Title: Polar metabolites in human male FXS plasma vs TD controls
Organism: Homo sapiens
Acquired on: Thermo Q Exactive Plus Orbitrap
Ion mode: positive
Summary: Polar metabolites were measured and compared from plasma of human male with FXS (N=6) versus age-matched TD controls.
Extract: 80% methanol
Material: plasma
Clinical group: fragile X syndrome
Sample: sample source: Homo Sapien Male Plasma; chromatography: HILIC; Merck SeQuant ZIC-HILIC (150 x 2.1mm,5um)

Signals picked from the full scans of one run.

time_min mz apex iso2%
9.08 194.093 6.0e4 -
9.08 190.097 5.0e4 -
9.08 173.128 5.0e4 -
9.10 908.836 2.1e5 -
9.10 124.076 1.1e5 -
9.10 193.133 7.4e4 -
9.10 358.218 7.2e4 -
9.10 158.165 7.0e4 -
9.10 162.102 6.9e4 -
9.10 225.144 5.8e4 -
9.10 103.123 5.8e4 -
9.10 105.106 5.3e4 -
9.13 959.492 2.9e5 -
9.13 176.066 2.4e5 -
9.13 144.113 1.5e5 -
9.13 305.145 7.2e4 -
9.15 222.181 1.1e5 -
9.15 129.139 8.0e4 -
9.15 191.066 5.9e4 -
9.17 230.150 1.5e5 -
9.17 176.118 1.4e5 -
9.17 146.129 1.2e5 -
9.17 118.082 9.4e4 -
9.17 210.124 6.9e4 -
9.17 127.106 6.7e4 -
9.17 212.118 5.8e4 -
9.20 128.118 4.0e5 -
9.20 152.118 3.0e5 -
9.20 966.384 2.0e5 -
9.20 177.102 2.0e5 -
9.20 89.108 1.6e5 -
9.20 120.102 1.1e5 -
9.20 156.113 9.9e4 -
9.20 192.113 9.6e4 -
9.20 144.102 9.1e4 -
9.20 222.112 7.7e4 -
9.20 250.176 7.6e4 -
9.20 241.154 6.8e4 -
9.20 191.081 5.4e4 -
9.22 280.186 3.3e5 -
9.22 688.591 8.8e4 -
9.22 869.749 8.7e4 -
9.25 264.191 2.0e5 -
9.25 268.186 1.1e5 -
9.25 149.128 1.1e5 -
9.25 966.776 1.0e5 -
9.25 965.493 7.5e4 -
9.25 136.097 5.7e4 -
9.27 285.020 1.1e5 -
9.27 112.112 6.4e4 -
9.27 188.139 6.0e4 -
9.27 328.207 5.5e4 -
9.29 250.051 3.5e5 -
9.29 212.139 2.3e5 -
9.29 146.165 1.9e5 -
9.29 863.494 1.3e5 -
9.29 304.027 1.3e5 -
9.29 179.154 1.2e5 -
9.29 320.004 1.1e5 -
9.29 182.129 1.1e5 -
9.29 118.091 1.0e5 -
9.29 167.081 9.9e4 -
9.29 235.092 8.8e4 -
9.29 214.032 8.7e4 -
9.29 189.123 7.9e4 -
9.29 151.983 7.8e4 -
9.29 265.009 5.5e4 -
9.32 284.995 1.9e5 -
9.32 249.045 1.7e5 -
9.32 170.129 1.4e5 -
9.32 89.071 9.6e4 -
9.32 152.070 8.2e4 -
9.32 138.055 6.5e4 -
9.32 72.045 6.4e4 -
9.32 121.076 5.8e4 -
9.34 118.082 9.4e4 -
9.37 271.023 7.5e4 -
9.39 193.155 1.1e5 -
9.39 160.181 8.3e4 -
9.39 252.191 7.6e4 -
9.39 184.108 6.3e4 -
9.39 158.165 5.8e4 -
9.41 959.436 9.9e4 -
9.41 105.106 9.1e4 -
9.41 285.069 7.7e4 -
9.44 101.108 8.2e4 -
9.44 173.128 7.3e4 -
9.44 231.181 6.9e4 -
9.44 187.144 6.0e4 -
9.44 191.139 5.5e4 -
9.46 73.077 1.1e5 -
9.46 119.086 8.2e4 -
9.46 103.123 5.6e4 -
9.46 105.074 4.1e4 -
9.49 128.954 2.0e5 -
9.49 119.118 1.2e5 -
9.49 156.991 5.2e4 -
9.49 278.995 4.8e4 -
9.51 915.733 1.5e5 -
9.51 180.113 5.0e4 -
9.51 74.099 4.5e4 -
9.53 203.175 4.3e5 -
9.53 247.106 9.5e4 -
9.53 282.202 7.3e4 -
9.53 295.149 7.0e4 -
9.53 143.039 7.0e4 -
9.53 140.070 5.5e4 -
9.53 118.065 5.4e4 -
9.53 71.061 4.6e4 -
9.56 276.155 8.7e4 -
9.58 126.091 6.9e4 -
9.58 326.228 6.6e4 -
9.58 182.092 5.8e4 -
9.58 259.190 5.2e4 -
9.58 87.056 4.9e4 -
9.58 328.207 4.8e4 -
9.58 277.061 4.7e4 -
9.58 171.076 4.3e4 -
9.58 273.253 4.3e4 -
9.61 156.042 2.4e5 -
9.61 263.087 1.6e5 -
9.61 137.071 1.5e5 -
9.61 183.113 1.1e5 -
9.61 861.063 9.8e4 -
9.61 118.134 8.9e4 -
9.61 162.102 8.3e4 -
9.61 161.165 7.0e4 -
9.61 168.113 5.9e4 -
9.61 191.081 5.8e4 -
9.61 140.069 5.7e4 -
9.61 248.196 5.0e4 -
9.61 292.186 4.9e4 -
9.63 155.118 9.0e4 -
9.63 135.092 6.3e4 -
9.63 527.158 6.0e4 -
9.63 163.144 4.9e4 -
9.63 74.099 4.5e4 -
9.65 959.491 9.5e4 -
9.65 136.087 7.6e4 -
9.65 89.073 5.8e4 -
9.65 96.958 5.4e4 -
9.65 980.055 5.4e4 -
9.65 161.096 5.0e4 -
9.68 106.099 1.1e5 -
9.68 172.097 6.4e4 -
9.68 194.092 5.0e4 -
9.70 209.149 1.9e5 -
9.70 132.149 1.4e5 -
9.70 132.121 7.7e4 -
9.70 142.105 5.9e4 -
9.73 105.122 1.2e5 -
9.73 915.784 8.7e4 -
9.73 105.074 5.2e4 -
9.73 114.128 4.8e4 -
9.73 111.044 4.6e4 -
9.75 105.099 9.9e4 -
9.75 131.082 6.9e4 -
9.75 229.118 5.2e4 -
9.77 104.102 8.9e4 -
9.77 197.128 5.6e4 -
9.80 151.096 1.3e5 -
9.80 959.326 1.1e5 -
9.80 151.086 1.0e5 -
9.80 429.979 6.9e4 -
9.80 121.076 6.0e4 -
9.80 142.086 5.8e4 -
9.82 250.093 2.6e5 -
9.82 213.123 1.9e5 -
9.82 201.123 1.4e5 -
9.82 208.144 1.1e5 -
9.82 141.121 1.0e5 -
9.82 88.095 7.1e4 -
9.82 166.134 7.1e4 -
9.82 131.162 6.7e4 -
9.82 249.144 6.5e4 -
9.82 118.123 6.4e4 -
9.82 144.138 6.2e4 -
9.82 238.176 5.4e4 -
9.82 116.126 5.2e4 -
9.85 471.006 1.8e5 -
9.85 915.677 1.4e5 -
9.85 310.114 6.8e4 -
9.85 174.160 6.4e4 -
9.85 315.079 6.1e4 -
9.85 298.197 4.9e4 -
9.87 185.092 8.5e4 -
9.87 160.097 8.0e4 -
9.87 155.154 7.1e4 -
9.87 114.078 6.6e4 -
9.87 169.133 5.8e4 -
9.87 979.941 5.8e4 -
9.89 104.110 3.2e5 -
9.89 203.006 9.6e4 -
9.89 136.097 6.5e4 -
9.89 137.984 6.0e4 -
9.92 104.112 1.4e5 -
9.92 212.212 9.3e4 -
9.92 166.064 7.1e4 -
9.92 138.066 5.2e4 -
9.94 165.102 1.5e5 -
